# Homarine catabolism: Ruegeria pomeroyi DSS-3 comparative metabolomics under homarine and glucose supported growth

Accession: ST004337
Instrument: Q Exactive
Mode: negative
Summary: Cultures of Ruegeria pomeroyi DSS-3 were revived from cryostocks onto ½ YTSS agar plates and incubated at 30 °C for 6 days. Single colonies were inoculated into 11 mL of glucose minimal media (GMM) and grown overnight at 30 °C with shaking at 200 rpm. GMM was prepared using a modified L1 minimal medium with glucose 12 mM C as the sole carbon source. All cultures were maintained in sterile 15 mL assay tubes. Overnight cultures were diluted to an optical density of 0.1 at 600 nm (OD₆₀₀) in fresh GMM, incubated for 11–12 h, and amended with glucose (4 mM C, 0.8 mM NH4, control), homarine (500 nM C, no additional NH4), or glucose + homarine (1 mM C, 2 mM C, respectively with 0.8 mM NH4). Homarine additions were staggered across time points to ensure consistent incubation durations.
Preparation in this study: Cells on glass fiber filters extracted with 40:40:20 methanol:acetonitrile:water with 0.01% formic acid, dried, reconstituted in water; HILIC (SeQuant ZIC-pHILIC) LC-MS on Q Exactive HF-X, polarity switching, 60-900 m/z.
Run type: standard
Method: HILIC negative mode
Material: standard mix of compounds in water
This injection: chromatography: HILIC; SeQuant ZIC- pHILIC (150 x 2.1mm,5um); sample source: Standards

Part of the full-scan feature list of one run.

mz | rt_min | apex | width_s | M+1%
80.9639 | 16.56 | 4.7e5 | 18 | -
96.9589 | 16.67 | 5.3e5 | 12 | -
90.9701 | 16.69 | 4.9e5 | 8 | -
107.0351 | 16.74 | 9.8e5 | 9 | -
109.0395 | 16.74 | 8.2e5 | 6 | -
132.0557 | 16.74 | 5.4e5 | 21 | -
81.0446 | 16.74 | 4.9e5 | 15 | -
83.0238 | 16.75 | 8.2e5 | 15 | -
96.9588 | 16.87 | 4.8e5 | 4 | -
90.9701 | 16.89 | 4.9e5 | 11 | -
81.0446 | 16.90 | 5.4e5 | 11 | -
96.9589 | 16.92 | 4.4e5 | 11 | -
117.0181 | 16.95 | 6.0e5 | 43 | -
90.9701 | 16.95 | 5.0e5 | 5 | -
109.0395 | 17.16 | 8.4e5 | 21 | -
83.0238 | 17.16 | 8.2e5 | 24 | -
81.0446 | 17.17 | 4.5e5 | 18 | -
90.9701 | 17.19 | 5.4e5 | 15 | -
101.0232 | 17.33 | 9.5e5 | 41 | -
76.9688 | 17.33 | 5.0e5 | 50 | -
109.0395 | 17.46 | 5.2e5 | 10 | -
80.9639 | 17.46 | 4.8e5 | 28 | -
109.0395 | 17.54 | 7.0e5 | 8 | -
80.9639 | 17.60 | 5.4e5 | 10 | -
80.9639 | 17.66 | 4.8e5 | 7 | -
83.0238 | 17.68 | 7.8e5 | 21 | 5
80.9639 | 17.86 | 4.3e5 | 13 | -
81.0445 | 17.97 | 4.5e5 | 11 | 6
117.0181 | 18.08 | 5.5e5 | 48 | -
81.0445 | 18.08 | 4.6e5 | 8 | -
101.0232 | 18.10 | 9.4e5 | 46 | -
109.0395 | 18.10 | 8.7e5 | 28 | -
80.9639 | 18.13 | 6.9e5 | 12 | -
132.0556 | 18.19 | 6.5e5 | 41 | -
90.9701 | 18.24 | 6.2e5 | 73 | -
80.9639 | 18.27 | 6.0e5 | 8 | -
81.0445 | 18.32 | 4.4e5 | 14 | 7
80.9639 | 18.43 | 4.7e5 | 4 | -
81.0445 | 18.45 | 4.4e5 | 10 | -
80.9639 | 18.52 | 4.5e5 | 20 | -
83.0238 | 18.54 | 8.9e5 | 45 | -
81.0445 | 18.60 | 4.6e5 | 6 | -
83.0238 | 18.68 | 8.7e5 | 12 | -
81.0445 | 18.70 | 4.4e5 | 15 | -
101.0232 | 18.71 | 7.6e5 | 18 | -
80.9639 | 18.81 | 4.5e5 | 11 | -
117.0181 | 18.82 | 4.7e5 | 41 | -
80.9639 | 19.00 | 4.4e5 | 5 | -
81.0445 | 19.09 | 4.9e5 | 50 | -
61.9871 | 19.14 | 9.7e5 | 46 | -
101.0232 | 19.19 | 8.4e5 | 26 | -
80.9639 | 19.20 | 5.9e5 | 24 | -
83.0238 | 19.33 | 9.7e5 | 31 | -
83.0238 | 19.46 | 9.2e5 | 8 | -
107.0354 | 19.49 | 6.2e5 | 7 | -
80.9639 | 19.57 | 5.5e5 | 11 | -
83.0238 | 19.64 | 1.0e6 | 27 | -
61.9871 | 19.64 | 9.1e5 | 9 | -
80.9639 | 19.64 | 5.0e5 | 16 | -
74.9925 | 19.65 | 4.9e5 | 47 | -
132.0556 | 19.92 | 7.0e5 | 41 | -
81.0445 | 19.94 | 4.9e5 | 11 | -
80.9639 | 19.94 | 4.6e5 | 7 | -
74.9925 | 20.00 | 4.5e5 | 10 | -
83.0238 | 20.10 | 1.0e6 | 14 | -
132.0556 | 20.10 | 5.5e5 | 4 | -
74.9925 | 20.23 | 4.5e5 | 11 | -
80.9639 | 20.29 | 5.7e5 | 10 | -
83.0238 | 20.31 | 1.1e6 | 12 | 4
107.0351 | 20.48 | 1.2e6 | 108 | 5
132.0556 | 20.48 | 7.0e5 | 88 | -
68.0129 | 20.48 | 4.7e5 | 48 | -
83.0238 | 20.50 | 1.3e6 | 20 | -
81.0445 | 20.69 | 4.4e5 | 9 | -
80.9639 | 20.72 | 4.7e5 | 24 | -
83.0238 | 20.86 | 1.1e6 | 10 | -
61.9871 | 20.88 | 8.8e5 | 12 | -
80.9639 | 21.02 | 5.6e5 | 7 | -
101.0232 | 21.08 | 8.5e5 | 117 | -
74.9925 | 21.08 | 5.2e5 | 38 | -
80.9639 | 21.10 | 5.5e5 | 7 | -
83.0238 | 21.18 | 1.3e6 | 21 | -
80.9639 | 21.19 | 5.0e5 | 5 | -
80.9639 | 21.34 | 4.9e5 | 25 | -
82.0286 | 21.39 | 4.4e5 | 17 | -
81.0445 | 21.39 | 4.4e5 | 6 | -
74.9925 | 21.42 | 5.3e5 | 30 | -
91.0289 | 21.50 | 6.1e5 | 137 | -
81.0445 | 21.50 | 4.6e5 | 7 | -
80.9639 | 21.69 | 4.8e5 | 6 | -
101.0232 | 21.70 | 8.1e5 | 89 | -
74.9925 | 21.70 | 5.1e5 | 7 | -
91.0289 | 21.78 | 6.2e5 | 10 | -
68.0129 | 21.80 | 6.0e5 | 52 | -
74.9925 | 21.88 | 5.3e5 | 12 | -
80.9639 | 21.89 | 4.7e5 | 4 | -
91.0289 | 21.91 | 6.0e5 | 8 | -
74.9925 | 22.08 | 5.0e5 | 10 | -
91.0289 | 22.15 | 7.5e5 | 40 | 8
74.9925 | 22.15 | 5.3e5 | 4 | -
122.0348 | 22.15 | 4.4e5 | 5 | -
80.9639 | 22.16 | 6.5e5 | 25 | -
74.9925 | 22.19 | 5.7e5 | 27 | -
83.0238 | 22.24 | 1.9e6 | 44 | -
132.0556 | 22.24 | 8.1e5 | 46 | -
122.0348 | 22.24 | 5.2e5 | 9 | -
61.9871 | 22.27 | 9.3e5 | 86 | -
122.0348 | 22.35 | 5.0e5 | 6 | -
81.0445 | 22.35 | 4.6e5 | 11 | -
65.0132 | 22.50 | 5.5e5 | 33 | -
80.9639 | 22.65 | 4.8e5 | 8 | -
82.0286 | 22.69 | 5.6e5 | 58 | -
122.0348 | 22.69 | 5.3e5 | 15 | 6
81.0445 | 22.70 | 4.8e5 | 9 | -
80.9639 | 22.75 | 4.8e5 | 7 | -
61.9871 | 22.81 | 8.8e5 | 17 | -
80.9639 | 22.84 | 5.1e5 | 5 | -
81.0445 | 22.89 | 4.9e5 | 9 | -
94.9918 | 22.95 | 7.1e5 | 44 | -
132.0556 | 22.99 | 1.0e6 | 8 | -
74.9925 | 22.99 | 7.1e5 | 24 | -
80.9639 | 23.00 | 6.0e5 | 8 | -
122.0348 | 23.02 | 8.9e5 | 12 | -
98.0235 | 23.02 | 4.9e5 | 26 | -
61.9871 | 23.06 | 7.7e5 | 4 | -
74.9926 | 23.11 | 9.9e5 | 11 | -
80.9639 | 23.11 | 6.0e5 | 7 | -
107.0239 | 23.13 | 6.3e5 | 19 | -
91.0289 | 23.18 | 1.2e6 | 34 | -
95.0238 | 23.19 | 8.3e5 | 22 | -
108.0191 | 23.22 | 5.1e5 | 21 | -
80.9639 | 23.27 | 7.2e5 | 9 | -
111.0188 | 23.27 | 5.2e5 | 18 | -
82.0286 | 23.29 | 1.2e6 | 24 | -
65.0133 | 23.29 | 1.2e6 | 19 | -
107.0239 | 23.29 | 1.1e6 | 15 | -
137.0346 | 23.29 | 5.1e5 | 14 | 11
98.0235 | 23.30 | 1.1e6 | 19 | -
74.9926 | 23.30 | 9.1e5 | 9 | -
99.0188 | 23.30 | 6.7e5 | 19 | -
124.0505 | 23.30 | 5.9e5 | 28 | -
119.0239 | 23.35 | 6.1e5 | 11 | -
74.0235 | 23.37 | 5.6e5 | 20 | -
81.0446 | 23.38 | 7.4e5 | 27 | -
94.9918 | 23.40 | 8.1e5 | 20 | -
111.0188 | 23.40 | 6.5e5 | 10 | -
123.0552 | 23.40 | 4.5e5 | 32 | -
81.0446 | 23.46 | 7.9e5 | 5 | -
107.0239 | 23.48 | 1.1e6 | 6 | -
132.0557 | 23.49 | 1.6e6 | 22 | -
134.0349 | 23.49 | 1.2e6 | 21 | -
105.0446 | 23.49 | 7.2e5 | 34 | -
131.0353 | 23.49 | 5.8e5 | 22 | 8
92.0242 | 23.51 | 1.3e6 | 29 | -
121.0396 | 23.51 | 8.4e5 | 23 | -
81.0446 | 23.51 | 8.2e5 | 5 | -
74.0235 | 23.52 | 7.8e5 | 9 | -
75.0075 | 23.52 | 6.9e5 | 28 | -
80.9639 | 23.54 | 8.9e5 | 23 | -
111.0188 | 23.56 | 7.6e5 | 10 | -
132.0556 | 23.57 | 1.5e6 | 6 | -
105.0446 | 23.59 | 6.5e5 | 5 | -
92.0242 | 23.60 | 1.2e6 | 4 | -
94.9918 | 23.60 | 8.2e5 | 14 | -
81.0445 | 23.62 | 7.7e5 | 5 | -
105.0446 | 23.65 | 9.4e5 | 10 | -
119.0239 | 23.65 | 7.7e5 | 16 | -
132.0556 | 23.67 | 1.6e6 | 5 | -
125.0345 | 23.67 | 1.5e6 | 20 | -
66.0085 | 23.67 | 1.3e6 | 14 | -
65.0133 | 23.68 | 2.1e6 | 19 | -
121.0396 | 23.68 | 1.2e6 | 6 | -
97.0395 | 23.68 | 9.8e5 | 19 | -
74.9926 | 23.68 | 8.9e5 | 18 | -
90.9701 | 23.70 | 1.3e6 | 119 | -
76.9868 | 23.70 | 1.2e6 | 11 | -
75.0075 | 23.70 | 1.0e6 | 9 | -
93.0082 | 23.70 | 1.0e6 | 17 | -
139.0503 | 23.72 | 7.4e5 | 21 | -
125.0345 | 23.75 | 1.5e6 | 5 | -
124.0505 | 23.75 | 9.4e5 | 23 | -
86.0235 | 23.76 | 1.6e6 | 30 | -
99.0188 | 23.76 | 1.4e6 | 7 | -
80.9639 | 23.78 | 1.4e6 | 14 | -
114.0185 | 23.78 | 7.3e5 | 20 | -
113.0345 | 23.79 | 1.4e6 | 17 | -
101.0232 | 23.79 | 1.1e6 | 62 | -
72.9919 | 23.79 | 7.9e5 | 12 | -
99.0188 | 23.82 | 1.7e6 | 6 | -
120.0556 | 23.82 | 7.7e5 | 99 | -
139.0503 | 23.82 | 7.7e5 | 7 | -
74.9926 | 23.84 | 9.0e5 | 74 | -
61.9871 | 23.87 | 1.1e6 | 10 | -
101.0232 | 23.87 | 1.1e6 | 5 | -
67.0289 | 23.87 | 4.6e5 | 7 | -
114.0185 | 23.90 | 9.1e5 | 7 | -
92.0242 | 23.93 | 2.6e6 | 81 | -
97.0395 | 23.93 | 1.5e6 | 16 | -
124.0505 | 23.93 | 1.1e6 | 31 | 8
140.0455 | 23.93 | 1.1e6 | 38 | -
123.0189 | 23.93 | 9.7e5 | 23 | 8
106.0399 | 23.95 | 8.0e6 | 105 | -
107.0351 | 23.95 | 2.7e6 | 61 | 5
148.0507 | 23.95 | 2.6e6 | 93 | -
66.0085 | 23.95 | 2.0e6 | 15 | -
132.0557 | 23.95 | 1.8e6 | 17 | -
121.0396 | 23.95 | 1.7e6 | 76 | -
93.0082 | 23.95 | 1.4e6 | 43 | -
81.0446 | 23.95 | 1.1e6 | 26 | -
166.0614 | 23.95 | 8.7e5 | 90 | -
146.0350 | 23.95 | 8.3e5 | 82 | -
94.0035 | 23.95 | 7.9e5 | 81 | -
127.0502 | 23.95 | 7.4e5 | 31 | -
67.0289 | 23.95 | 5.4e5 | 64 | -
90.9701 | 23.97 | 1.4e6 | 38 | -
80.9639 | 23.97 | 1.1e6 | 5 | -
125.0345 | 23.98 | 2.4e6 | 16 | -
73.0157 | 23.98 | 1.7e6 | 24 | -
105.0446 | 23.98 | 1.1e6 | 30 | -
123.0553 | 23.98 | 7.9e5 | 91 | 9
130.0400 | 23.98 | 7.2e5 | 100 | -
69.0082 | 24.00 | 1.4e6 | 29 | -
84.0191 | 24.00 | 6.8e5 | 63 | -
111.0552 | 24.00 | 6.7e5 | 84 | -
80.9639 | 24.01 | 1.1e6 | 4 | -
76.0028 | 24.04 | 8.2e5 | 32 | -
96.0079 | 24.07 | 1.8e6 | 29 | -
126.0298 | 24.09 | 6.8e5 | 29 | -
155.0453 | 24.09 | 5.8e5 | 76 | -
83.0238 | 24.11 | 1.0e7 | 82 | -
109.0395 | 24.11 | 8.4e6 | 91 | 6
122.0349 | 24.11 | 3.9e6 | 84 | -
91.0289 | 24.11 | 3.3e6 | 92 | -
107.0239 | 24.11 | 3.3e6 | 76 | -
136.0506 | 24.11 | 3.0e6 | 92 | -
95.0239 | 24.11 | 2.7e6 | 81 | -
82.0286 | 24.11 | 2.6e6 | 84 | -
125.0345 | 24.11 | 2.5e6 | 11 | -
99.0188 | 24.11 | 2.2e6 | 15 | -
111.0188 | 24.11 | 2.2e6 | 80 | -
134.0349 | 24.11 | 2.1e6 | 84 | -
113.0345 | 24.11 | 2.0e6 | 24 | -
66.0085 | 24.11 | 2.0e6 | 19 | -
137.0346 | 24.11 | 1.8e6 | 81 | -
132.0557 | 24.11 | 1.4e6 | 32 | -
110.0348 | 24.11 | 1.4e6 | 56 | 6
97.0395 | 24.11 | 1.4e6 | 12 | -
152.0456 | 24.11 | 1.4e6 | 82 | -
72.9919 | 24.11 | 1.4e6 | 31 | -
119.0239 | 24.11 | 1.3e6 | 31 | -
164.0457 | 24.11 | 1.2e6 | 82 | -
123.0189 | 24.11 | 1.1e6 | 7 | -
150.0300 | 24.11 | 1.0e6 | 83 | -
139.0503 | 24.11 | 8.7e5 | 64 | -
72.0079 | 24.11 | 7.9e5 | 35 | -
149.0459 | 24.11 | 7.4e5 | 86 | -
90.0085 | 24.11 | 7.1e5 | 84 | -
110.0236 | 24.11 | 7.0e5 | 32 | -
98.0348 | 24.11 | 6.2e5 | 83 | -
82.0398 | 24.11 | 6.2e5 | 104 | -
133.0397 | 24.11 | 6.1e5 | 84 | -
179.0567 | 24.11 | 5.8e5 | 81 | -
168.0407 | 24.11 | 5.3e5 | 78 | -
116.0243 | 24.11 | 4.6e5 | 76 | -
73.0157 | 24.15 | 1.9e6 | 7 | -
99.0188 | 24.17 | 2.0e6 | 5 | -
94.9918 | 24.17 | 8.8e5 | 45 | -
97.0395 | 24.25 | 1.4e6 | 4 | -
107.0354 | 24.25 | 1.4e6 | 4 | -
99.0188 | 24.26 | 2.1e6 | 9 | -
138.0299 | 24.26 | 1.1e6 | 81 | 5
123.0189 | 24.26 | 9.7e5 | 7 | -
94.0286 | 24.26 | 8.3e5 | 82 | -
128.0342 | 24.26 | 5.4e5 | 73 | -
110.0429 | 24.26 | 4.6e5 | 45 | -
101.0232 | 24.28 | 1.4e6 | 23 | -
80.9639 | 24.28 | 1.3e6 | 29 | -
117.0179 | 24.28 | 7.7e5 | 81 | -
97.0395 | 24.37 | 1.3e6 | 5 | -
72.9919 | 24.37 | 1.2e6 | 4 | -
105.0446 | 24.37 | 7.6e5 | 6 | -
90.9701 | 24.43 | 1.3e6 | 7 | -
105.0446 | 24.43 | 8.5e5 | 18 | -
72.9919 | 24.45 | 1.7e6 | 5 | -
151.0504 | 24.45 | 5.1e5 | 84 | -
68.0130 | 24.46 | 8.9e6 | 81 | -
98.0235 | 24.46 | 4.3e6 | 74 | -
65.0133 | 24.46 | 3.1e6 | 73 | -
125.0346 | 24.46 | 2.6e6 | 45 | -
66.0085 | 24.46 | 2.4e6 | 15 | -
96.0079 | 24.46 | 2.3e6 | 24 | -
65.9973 | 24.46 | 2.2e6 | 81 | -
108.0191 | 24.46 | 2.1e6 | 74 | -
97.0395 | 24.46 | 1.6e6 | 11 | -
114.0185 | 24.46 | 1.4e6 | 32 | -
123.0189 | 24.46 | 1.1e6 | 24 | -
84.0079 | 24.46 | 9.4e5 | 44 | -
72.0079 | 24.46 | 8.8e5 | 35 | -
110.0236 | 24.46 | 8.8e5 | 49 | -
141.0296 | 24.46 | 8.1e5 | 76 | -
120.0192 | 24.46 | 7.4e5 | 82 | -
129.0295 | 24.46 | 6.6e5 | 72 | -
112.0028 | 24.46 | 6.3e5 | 50 | -
102.0185 | 24.46 | 6.2e5 | 66 | -
97.0031 | 24.46 | 5.6e5 | 73 | -
112.0392 | 24.46 | 4.8e5 | 77 | -
126.0186 | 24.46 | 4.7e5 | 68 | -
119.0239 | 24.48 | 1.3e6 | 13 | -
100.0028 | 24.48 | 1.1e6 | 60 | -
81.0446 | 24.48 | 1.1e6 | 25 | -
85.0031 | 24.48 | 1.0e6 | 42 | -
85.0395 | 24.49 | 4.7e5 | 80 | -
182.0564 | 24.51 | 4.7e5 | 75 | -
76.0028 | 24.54 | 8.9e5 | 43 | -
96.0079 | 24.55 | 2.1e6 | 5 | -
93.0082 | 24.55 | 1.2e6 | 6 | -
135.0190 | 24.55 | 6.1e5 | 81 | -
107.0355 | 24.60 | 1.6e6 | 5 | -
61.9871 | 24.60 | 1.4e6 | 32 | -
80.9639 | 24.60 | 1.1e6 | 7 | -
149.0347 | 24.60 | 4.7e5 | 82 | -
127.0502 | 24.67 | 9.9e5 | 51 | 6
87.0075 | 24.67 | 5.9e5 | 80 | -
113.0345 | 24.69 | 2.0e6 | 45 | -
97.0395 | 24.72 | 1.4e6 | 7 | -
90.9701 | 24.75 | 1.1e6 | 9 | -
105.0446 | 24.75 | 9.7e5 | 16 | -
119.0240 | 24.78 | 1.4e6 | 18 | -
123.0189 | 24.78 | 1.1e6 | 17 | -
119.0240 | 24.87 | 1.2e6 | 10 | -
132.0557 | 24.87 | 1.1e6 | 22 | -
96.0079 | 24.89 | 2.3e6 | 24 | -
66.0085 | 24.89 | 1.9e6 | 19 | -
75.0075 | 24.89 | 1.9e6 | 71 | -
72.9919 | 24.89 | 1.6e6 | 31 | -
110.0348 | 24.89 | 1.2e6 | 19 | -
112.0029 | 24.89 | 6.4e5 | 16 | -
86.0235 | 24.90 | 2.6e6 | 71 | -
97.0395 | 24.90 | 1.6e6 | 6 | -
93.0082 | 24.90 | 1.2e6 | 8 | -
85.0031 | 24.90 | 1.1e6 | 23 | -
140.0455 | 24.90 | 1.1e6 | 45 | -
124.0505 | 24.90 | 1.1e6 | 19 | -
100.0028 | 24.90 | 1.0e6 | 12 | -
84.0079 | 24.90 | 8.9e5 | 28 | -
126.0298 | 24.90 | 6.3e5 | 51 | -
69.0082 | 24.92 | 1.5e6 | 17 | -
90.9701 | 24.92 | 1.1e6 | 10 | -
81.0446 | 24.92 | 9.6e5 | 5 | 6
101.0344 | 24.92 | 5.1e5 | 75 | -
100.0392 | 24.92 | 4.9e5 | 80 | -
80.9640 | 24.93 | 1.2e6 | 19 | -
94.9794 | 24.95 | 2.5e6 | 6 | -
99.0188 | 24.95 | 2.4e6 | 37 | -
72.0079 | 24.95 | 8.3e5 | 10 | -
88.0028 | 24.95 | 6.2e5 | 77 | -
115.0138 | 24.95 | 5.3e5 | 81 | -
143.0453 | 24.95 | 4.6e5 | 71 | -
